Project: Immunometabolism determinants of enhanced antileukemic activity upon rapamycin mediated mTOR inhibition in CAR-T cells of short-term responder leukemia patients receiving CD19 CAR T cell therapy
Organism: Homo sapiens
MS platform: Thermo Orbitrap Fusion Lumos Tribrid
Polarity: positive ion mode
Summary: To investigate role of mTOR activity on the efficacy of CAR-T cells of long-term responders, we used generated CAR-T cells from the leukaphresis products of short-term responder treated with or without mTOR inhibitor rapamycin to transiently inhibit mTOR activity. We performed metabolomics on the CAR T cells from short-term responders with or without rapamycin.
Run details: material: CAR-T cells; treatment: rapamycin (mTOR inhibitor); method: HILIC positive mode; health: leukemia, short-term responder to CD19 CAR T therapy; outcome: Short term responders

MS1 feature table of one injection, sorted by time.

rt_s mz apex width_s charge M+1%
442 159.970 2.7e5 32 - -
442 203.971 1.5e5 33 - -
443 139.988 8.6e5 27 - -
443 184.003 4.5e5 39 - -
443 203.996 1.8e5 32 - -
443 164.967 1.3e5 33 - -
444 123.080 2.3e5 38 - -
445 86.060 4.4e5 13 - -
445 162.969 2.9e5 38 - -
445 81.045 7.5e5 14 - -
445 200.005 3.1e5 33 - -
446 157.975 6.2e5 38 - -
446 92.037 3.4e5 18 - -
446 238.049 3.1e5 44 - -
446 200.023 3.0e5 82 - -
446 182.032 1.5e5 48 - -
446 125.107 1.2e6 27 - -
446 214.988 5.4e5 39 - -
446 111.055 3.7e5 23 - -
446 201.976 3.7e5 33 - -
446 187.225 3.0e5 39 - -
446 473.264 2.2e5 61 - -
446 343.295 1.7e5 10 - -
447 202.994 2.7e5 30 - -
447 202.000 2.3e5 30 - -
447 141.983 3.2e5 40 - -
447 102.132 1.4e5 14 - -
447 112.978 1.2e5 20 - -
448 103.131 1.0e6 4 - -
449 124.087 8.7e5 9 - -
450 173.033 4.8e5 33 - -
451 237.047 2.1e5 30 - -
452 721.506 6.4e5 79 - -
452 214.060 2.4e5 33 - -
452 175.029 2.1e5 30 - -
452 235.050 1.3e6 32 - -
452 164.007 6.0e5 72 - -
452 218.023 2.4e5 48 - -
452 154.005 1.7e5 43 - -
453 216.028 6.2e5 49 - -
